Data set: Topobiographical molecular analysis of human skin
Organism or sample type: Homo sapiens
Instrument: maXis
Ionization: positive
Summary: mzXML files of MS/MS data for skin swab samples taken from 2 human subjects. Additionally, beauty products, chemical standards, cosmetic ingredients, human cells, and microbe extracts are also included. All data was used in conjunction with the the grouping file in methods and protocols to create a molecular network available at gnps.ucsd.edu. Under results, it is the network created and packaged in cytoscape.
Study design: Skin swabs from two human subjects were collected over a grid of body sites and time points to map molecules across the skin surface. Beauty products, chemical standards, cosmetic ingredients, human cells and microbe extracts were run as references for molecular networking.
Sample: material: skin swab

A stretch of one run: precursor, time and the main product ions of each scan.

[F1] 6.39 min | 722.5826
m/z  intensidade %
105.035  16
105.069  17
119.085  20
121.105  14
143.078  12
175.094  13
201.128  12
213.110  11
215.099  11
220.176  11
247.200  19
257.253  12
261.026  12
291.225  15
365.137  100
366.141  24
379.152  97
379.309  15
380.154  29
450.304  12
470.248  12
479.124  12
500.267  16
515.803  12
530.253  12
541.756  12
565.864  12
566.933  12
570.247  12
571.349  13
616.800  12
661.472  15
705.478  32
708.470  12
717.994  12
719.806  12

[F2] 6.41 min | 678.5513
m/z  intensidade %
121.064  5
247.204  7
291.230  7
337.105  59
338.105  9
338.139  6
339.110  7
365.135  100
366.138  31
367.140  7
379.154  5
380.155  6
470.680  4
661.456  18
662.459  6
675.472  4

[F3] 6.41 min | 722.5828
m/z  intensidade %
118.074  7
141.072  8
163.016  7
170.108  7
178.092  7
178.111  8
179.113  9
184.075  7
195.097  8
214.153  8
218.131  8
225.178  7
247.209  12
265.167  7
291.232  19
364.172  7
365.135  32
366.137  18
379.152  100
379.269  8
380.154  20
422.840  7
438.086  7
445.101  8
482.214  7
561.286  9
575.248  7
596.309  7
656.430  7
692.913  9
705.489  20
710.369  9
719.413  10
719.657  11
719.817  8
720.402  7

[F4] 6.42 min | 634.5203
m/z  intensidade %
91.052  14
105.070  11
107.087  10
120.092  10
133.087  12
134.083  10
147.076  10
177.110  15
218.131  11
234.151  10
247.205  17
276.137  11
278.186  11
312.201  12
319.222  14
333.238  10
335.261  18
337.103  77
337.246  11
338.107  17
341.161  10
365.132  16
380.301  10
385.225  10
399.000  10
399.250  12
456.277  10
491.287  17
497.354  11
597.917  10
609.784  10
614.349  11
617.427  100
618.429  39
626.904  11
631.350  11

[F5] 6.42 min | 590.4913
m/z  intensidade %
111.042  15
115.005  16
133.086  30
134.092  21
143.081  16
145.106  17
147.112  13
149.125  15
167.104  15
175.067  15
177.112  20
183.008  15
185.133  15
191.145  13
199.117  13
234.075  13
256.157  15
257.195  14
283.118  14
284.150  15
287.187  15
291.187  15
291.227  13
337.102  16
364.775  13
365.139  19
379.149  24
391.730  18
425.337  13
447.259  48
503.818  15
573.403  100
574.407  29
575.389  18
580.534  15
588.389  18

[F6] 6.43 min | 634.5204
m/z  intensidade %
121.063  16
121.107  11
133.086  25
134.090  10
135.113  15
142.946  11
163.077  10
177.113  20
204.150  11
221.141  19
227.131  10
240.115  11
247.207  12
254.150  12
265.165  17
291.231  14
294.982  11
298.741  12
299.178  11
317.276  11
320.758  11
335.255  12
337.107  62
338.104  10
365.128  11
376.885  10
406.721  10
419.222  11
431.294  11
449.305  13
528.615  10
553.309  11
617.424  100
618.430  47
619.431  25
630.905  15

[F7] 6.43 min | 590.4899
m/z  intensidade %
117.072  8
121.064  9
123.086  8
129.064  8
133.087  20
135.085  13
147.079  14
149.139  9
159.115  8
165.093  8
177.115  12
211.129  10
221.134  14
233.066  15
247.207  8
252.176  7
254.020  9
255.165  7
273.216  9
278.103  7
283.095  7
291.230  23
292.228  11
298.754  9
324.176  8
379.160  7
379.294  13
397.250  8
427.226  9
447.263  10
489.344  8
494.313  8
515.261  7
573.399  100
574.400  41
575.405  15

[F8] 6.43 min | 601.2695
m/z  intensidade %
133.086  15
134.097  10
146.101  11
167.108  9
181.106  9
188.107  9
219.113  9
227.047  9
243.147  11
257.249  10
261.109  27
264.032  9
265.163  9
295.682  9
312.032  10
315.287  10
317.705  9
323.229  15
337.159  9
344.145  11
363.205  9
365.135  100
366.140  14
388.302  10
407.343  9
422.366  12
449.271  9
452.750  10
502.812  10
503.309  16
574.385  11
583.440  14
593.916  10
596.391  11
598.372  9
598.885  9

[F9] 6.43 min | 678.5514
m/z  intensidade %
105.073  4
133.086  4
247.208  4
337.105  47
338.106  13
365.136  100
366.137  19
367.138  5
661.454  7

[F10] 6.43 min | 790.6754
m/z  intensidade %
117.096  20
121.098  16
127.111  15
133.086  25
151.030  16
167.103  15
175.097  16
219.136  16
235.144  17
242.134  16
262.886  19
269.183  20
313.196  16
315.293  16
321.166  16
332.883  18
338.123  19
338.983  21
353.211  21
365.128  16
375.242  24
450.114  17
469.270  16
481.204  25
556.318  18
615.492  16
620.281  19
632.317  16
644.827  16
673.915  16
744.264  16
771.543  19
773.558  51
774.569  35
781.899  17
788.575  100

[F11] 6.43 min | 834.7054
m/z  intensidade %
97.046  21
105.033  17
111.123  23
129.971  21
133.083  19
177.112  18
213.112  17
221.144  18
222.119  18
239.151  19
241.148  20
245.135  17
247.137  20
249.044  18
254.001  17
299.070  19
345.068  19
353.192  20
362.974  21
365.128  16
381.337  18
392.139  17
399.103  17
420.746  18
434.949  17
481.237  17
542.290  17
609.323  17
636.433  17
651.295  18
681.897  18
792.945  20
816.578  17
817.593  38
830.418  17
832.594  100

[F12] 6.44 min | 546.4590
m/z  intensidade %
102.065  8
121.063  26
133.088  7
135.080  7
147.080  7
155.095  7
175.146  9
177.112  39
183.110  7
219.110  7
221.135  13
231.127  9
247.205  12
279.160  8
283.178  7
290.143  8
291.229  14
307.208  7
317.253  8
322.114  7
331.212  8
335.255  21
337.101  18
339.131  8
377.244  8
403.240  18
404.227  10
438.226  7
447.747  8
458.773  7
511.377  8
527.313  8
529.374  100
530.377  32
531.377  15
532.384  7

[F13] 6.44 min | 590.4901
m/z  intensidade %
91.058  6
102.063  6
111.076  6
127.149  9
133.086  34
165.091  5
177.111  23
188.109  9
191.112  5
194.146  5
210.113  5
248.207  5
255.158  7
265.162  6
291.233  21
292.232  7
309.194  8
327.208  6
335.253  11
336.267  6
353.211  6
358.281  5
359.202  8
379.289  10
386.803  5
414.092  5
447.259  16
448.260  11
471.741  5
491.052  6
505.282  5
560.347  5
560.842  6
573.399  100
574.403  43
575.409  9

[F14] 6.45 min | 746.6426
m/z  intensidade %
130.073  16
133.081  29
153.091  17
175.096  19
179.065  19
179.129  16
183.032  17
188.146  19
198.906  17
214.176  17
221.139  21
237.148  19
265.173  18
268.916  20
289.175  16
313.199  16
315.297  19
339.164  18
341.061  18
377.163  19
385.209  18
403.864  17
448.269  17
535.545  16
584.060  21
597.528  19
649.196  18
727.520  28
728.439  16
728.506  22
729.532  93
730.541  34
742.405  18
744.379  17
744.436  20
744.549  100

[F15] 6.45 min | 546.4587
m/z  intensidade %
121.066  12
124.079  4
132.089  7
133.086  13
173.089  4
177.109  7
177.114  5
205.160  4
211.131  5
213.798  5
218.107  4
221.140  11
233.080  9
239.145  5
243.156  8
247.025  4
253.168  6
273.184  4
273.214  6
285.797  5
291.229  8
303.681  5
316.186  5
335.262  7
337.103  9
355.265  4
379.283  7
403.235  16
404.238  10
449.273  6
504.304  5
516.815  5
529.372  100
530.377  26
531.379  11
532.379  5

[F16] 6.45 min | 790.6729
m/z  intensidade %
102.067  12
107.084  12
113.058  15
156.097  11
158.101  11
175.104  11
177.105  12
221.142  14
251.141  12
265.109  12
293.209  12
295.095  11
298.733  14
315.288  14
364.677  15
409.272  12
445.302  13
473.245  12
505.327  12
509.981  13
546.268  12
552.437  12
555.254  12
562.338  12
584.267  14
584.781  12
609.382  15
657.842  12
675.118  12
700.921  12
728.833  14
741.929  14
773.552  32
774.576  13
775.596  12
788.568  100

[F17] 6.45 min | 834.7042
m/z  intensidade %
133.086  16
134.090  17
142.079  17
169.098  17
185.101  16
191.089  16
207.138  17
217.096  16
221.136  17
247.090  20
251.094  17
256.135  16
279.052  17
313.255  17
321.048  20
342.190  18
353.278  17
375.316  21
457.199  17
492.039  17
579.447  17
612.094  17
618.287  19
635.379  17
641.509  17
644.292  17
652.255  17
662.936  18
755.338  17
765.381  18
787.971  17
817.586  48
818.558  22
819.608  22
824.025  17
832.596  100

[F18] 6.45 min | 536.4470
m/z  intensidade %
102.065  20
124.083  19
125.094  16
133.086  36
155.099  34
199.122  19
222.143  18
240.102  17
314.256  18
315.294  23
320.767  17
337.107  37
353.215  23
354.209  17
395.165  19
408.801  16
411.285  17
414.780  17
417.165  19
419.228  21
426.770  17
436.781  16
447.233  18
494.308  24
519.454  21
527.883  100
528.375  23
528.878  32
529.382  16
530.364  37
530.852  30
533.320  36
534.365  23
534.850  20

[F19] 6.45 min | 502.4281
m/z  intensidade %
91.053  6
96.958  6
105.037  7
107.047  7
121.063  11
127.148  9
133.085  11
146.091  6
166.099  6
175.096  6
176.171  7
177.114  17
178.114  6
184.080  7
191.097  6
192.101  6
193.070  6
243.143  6
254.140  7
265.096  6
273.220  8
277.182  6
284.136  6
291.231  19
315.180  6
318.251  6
319.167  6
326.199  7
359.204  82
360.211  26
365.134  12
472.295  7
485.347  100
486.347  38
487.354  8
494.304  6

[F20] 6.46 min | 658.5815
m/z  intensidade %
111.121  9
133.087  29
177.112  15
197.110  12
210.102  10
221.137  10
225.217  10
227.185  11
246.163  10
265.166  12
271.262  21
274.191  12
279.268  12
305.197  10
309.196  21
315.292  16
319.184  11
321.255  12
331.171  11
365.135  50
366.147  11
448.724  10
455.903  11
456.549  11
459.278  35
466.728  10
471.351  11
493.425  10
516.350  11
639.396  10
639.473  21
640.478  10
641.486  95
642.482  20
643.494  19
656.494  100

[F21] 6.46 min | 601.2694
m/z  intensidade %
105.035  23
133.085  38
163.073  22
171.878  16
177.111  52
193.128  19
222.140  17
230.152  18
232.127  45
233.080  42
234.075  16
254.140  16
261.216  16
271.261  23
278.222  16
290.726  16
295.696  16
299.724  17
315.284  16
317.209  16
320.764  30
321.248  18
337.100  18
342.775  19
353.211  24
364.775  31
365.136  100
366.139  22
381.091  19
406.257  19
421.133  17
505.306  42
593.915  30
594.429  27
594.915  36
597.906  22

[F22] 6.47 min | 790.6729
m/z  intensidade %
105.072  17
117.091  17
125.135  21
131.071  19
133.087  37
135.124  17
163.074  19
167.136  17
177.104  20
199.086  17
226.224  17
268.177  20
271.257  18
293.161  19
297.244  17
315.296  33
349.206  17
417.364  17
451.292  19
459.348  17
497.346  20
507.278  18
513.260  17
515.736  19
551.354  20
638.311  17
638.386  20
692.901  17
723.823  17
773.559  98
773.625  25
774.578  28
775.464  23
780.994  20
788.463  30
788.575  100

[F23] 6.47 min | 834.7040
m/z  intensidade %
107.087  12
132.884  13
173.155  13
179.001  17
217.102  13
218.066  16
221.130  13
245.138  14
259.150  13
265.164  13
278.156  14
293.199  14
349.057  13
370.165  14
524.924  14
527.820  13
537.309  18
554.145  15
595.373  13
602.359  14
620.940  14
624.836  13
635.391  13
663.320  16
672.724  14
674.969  13
686.344  13
686.740  13
712.369  13
725.432  13
761.481  16
780.294  15
787.569  13
817.587  43
832.610  100
833.045  18

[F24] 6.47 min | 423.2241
m/z  intensidade %
105.068  32
106.034  38
125.057  32
127.154  32
135.045  40
143.079  33
163.081  42
187.152  32
195.129  42
208.049  40
239.148  65
251.163  37
272.144  33
279.232  53
281.041  37
292.226  35
299.249  33
301.140  23
313.165  37
318.197  38
327.277  38
339.228  37
353.196  42
359.170  33
369.270  42
371.209  28
385.147  43
395.703  32
406.369  33
407.283  33
407.340  60
420.280  100
420.424  37
421.282  45
421.336  37

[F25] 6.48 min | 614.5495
m/z  intensidade %
99.047  10
102.065  10
111.116  10
131.073  13
133.086  26
134.088  13
135.105  10
155.936  11
161.114  10
166.092  11
175.099  11
177.113  32
221.140  33
251.138  11
271.265  12
272.267  13
309.187  21
310.189  10
315.288  19
319.227  16
337.111  33
371.219  13
372.229  12
413.251  10
415.252  30
416.253  17
509.389  15
510.201  10
582.371  11
582.858  10
595.444  21
597.457  100
598.462  39
599.462  22
612.469  65
612.888  15

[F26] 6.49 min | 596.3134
m/z  intensidade %
105.033  36
117.088  5
133.087  6
134.086  4
149.059  60
150.061  11
163.076  100
164.080  14
165.080  6
177.111  7
193.085  33
194.086  4
221.118  19
232.130  5
315.290  7
341.100  50
342.105  11
369.134  7
399.143  11
400.140  8
415.255  8

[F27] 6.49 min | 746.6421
m/z  intensidade %
95.053  20
107.080  15
121.100  16
133.085  22
145.012  19
149.096  16
157.098  15
178.122  16
187.116  15
193.108  16
218.110  20
221.139  43
235.137  20
261.174  20
263.134  17
268.711  18
285.186  16
294.177  19
298.279  17
305.193  16
307.145  17
309.190  20
315.284  30
434.232  17
452.315  20
520.578  18
547.326  17
659.281  16
727.507  18
728.531  22
729.539  94
730.548  37
731.529  16
744.474  26
744.549  100
744.997  24

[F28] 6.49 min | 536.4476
m/z  intensidade %
102.067  15
124.080  15
133.085  71
177.054  15
177.113  25
225.116  15
243.162  15
268.225  18
271.262  17
294.688  16
315.295  24
333.183  22
365.127  15
377.211  23
436.775  21
437.281  17
439.253  23
509.304  25
516.320  20
519.361  22
526.286  15
527.879  100
528.376  70
528.880  23
530.353  75
530.850  31
534.339  39
534.841  50

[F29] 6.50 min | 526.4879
m/z  intensidade %
133.038  36
177.046  14
183.142  5
199.053  6
219.050  4
221.061  15
227.046  5
227.158  4
243.061  7
265.075  5
271.165  9
309.083  5
315.177  13
327.086  33
328.089  7
421.205  5
494.133  7
507.205  20
508.206  8
509.224  100
510.226  23
511.229  14
521.187  6
524.230  17

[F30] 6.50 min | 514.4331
m/z  intensidade %
125.051  8
131.029  8
133.040  37
142.048  7
210.042  6
221.059  12
227.052  6
227.131  5
257.149  8
337.090  6
375.075  6
415.110  9
422.139  7
433.143  5
497.171  7
498.184  5
505.685  100
506.184  43
506.688  17
507.183  9
507.799  5
508.160  24
508.660  10
509.159  8
509.773  7
512.141  22
512.230  13

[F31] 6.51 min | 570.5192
m/z  intensidade %
126.091  6
131.026  6
133.038  19
144.062  6
151.025  6
155.045  6
156.043  7
175.029  7
177.048  42
178.048  6
195.046  7
199.054  9
220.937  7
221.059  22
227.152  6
239.057  8
261.014  17
271.165  15
306.044  6
327.086  12
336.986  10
365.009  7
371.095  33
372.099  16
377.197  8
385.123  9
419.904  7
465.203  8
510.182  7
538.154  11
551.219  21
552.233  17
553.237  100
554.236  31
555.243  8
568.239  31

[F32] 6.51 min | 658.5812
m/z  intensidade %
97.066  6
99.011  7
133.037  28
158.005  6
171.052  7
177.051  12
221.063  15
223.072  9
250.997  9
251.036  7
265.068  9
271.168  12
274.080  9
309.091  7
313.169  14
315.180  11
351.068  8
364.653  7
373.075  7
385.077  7
395.056  7
421.730  7
435.123  7
455.727  8
459.121  13
466.558  7
488.010  7
495.654  7
553.230  8
568.642  7
639.237  22
641.254  100
642.260  33
648.186  7
656.261  61
656.688  11

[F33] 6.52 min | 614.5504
m/z  intensidade %
133.039  36
141.045  9
149.004  13
161.005  8
175.047  8
177.049  15
210.045  8
218.018  8
221.058  25
232.990  9
265.067  13
271.170  8
281.151  9
309.080  17
315.181  18
323.132  12
336.985  13
345.060  11
371.092  10
397.091  9
415.110  46
416.112  12
419.114  9
458.133  8
461.160  8
465.205  9
509.236  10
524.640  20
549.023  8
586.570  8
595.235  22
597.246  100
598.247  57
599.255  16
612.253  77
612.678  12

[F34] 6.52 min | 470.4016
m/z  intensidade %
113.092  5
133.040  8
177.049  13
199.053  5
232.045  6
232.989  6
254.053  8
321.002  5
362.092  12
373.078  16
377.084  5
451.202  10
453.670  8
455.187  5
461.676  100
462.175  45
462.671  17
463.177  6
464.149  32
464.652  17
465.665  6
468.131  25
468.222  12

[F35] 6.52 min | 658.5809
m/z  intensidade %
117.053  17
124.035  14
131.025  19
133.040  57
137.084  15
159.044  13
173.070  13
177.049  51
193.026  13
196.020  15
199.046  18
221.057  22
232.004  14
233.995  15
274.079  16
287.069  15
319.114  14
361.132  17
415.141  14
421.841  14
459.119  40
460.127  17
477.128  15
538.123  14
560.141  14
568.644  21
579.663  14
637.652  24
639.189  14
639.243  51
640.227  14
641.258  100
642.262  44
643.256  29
651.759  15
656.253  99

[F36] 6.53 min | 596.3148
m/z  intensidade %
104.996  34
106.002  6
133.040  9
149.006  64
150.011  8
163.017  100
164.018  9
177.049  8
193.016  29
194.022  7
221.038  34
222.042  5
271.167  4
340.979  30
341.986  9
369.003  10
399.003  9
415.100  6

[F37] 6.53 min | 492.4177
m/z  intensidade %
113.091  7
124.041  6
133.039  13
232.053  5
290.121  5
333.091  5
345.110  6
375.054  7
385.105  5
393.115  8
395.084  18
405.476  5
419.072  6
450.117  5
478.336  5
482.689  5
483.679  100
484.178  56
484.685  15
486.156  46
486.659  20
487.162  8
489.194  9
490.143  8
490.660  11

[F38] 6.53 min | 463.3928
m/z  intensidade %
102.032  16
133.039  21
177.048  15
183.145  12
221.066  20
232.990  13
254.041  13
265.066  16
271.164  14
333.081  10
340.087  11
362.097  27
365.159  10
371.102  14
373.078  34
436.040  12
453.162  27
453.666  22
454.668  100
455.167  39
455.671  15
457.147  33
459.134  11
461.120  21
461.675  54

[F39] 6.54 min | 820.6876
m/z  intensidade %
117.091  8
127.147  8
133.084  43
143.072  9
175.094  11
177.108  31
178.115  10
221.137  9
222.139  11
226.068  8
257.246  21
265.166  19
271.261  17
301.272  18
309.188  17
310.215  10
311.210  12
315.287  11
323.143  10
353.213  12
397.243  18
428.275  10
476.312  10
556.651  12
610.624  10
635.392  17
667.874  10
729.531  11
751.524  9
752.508  9
803.578  100
804.570  49
805.574  23
817.479  11
817.587  49
818.594  36

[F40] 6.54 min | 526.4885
m/z  intensidade %
125.097  5
133.085  34
155.099  6
177.111  31
178.112  5
221.140  8
223.150  6
265.166  5
271.259  5
283.169  6
309.187  12
313.262  4
315.287  7
327.201  44
328.206  9
401.255  4
421.351  5
428.266  6
428.774  5
436.762  6
494.316  6
494.809  5
495.312  5
505.304  5
506.342  4
507.389  10
508.386  9
509.404  100
510.408  37
511.413  9
524.413  7
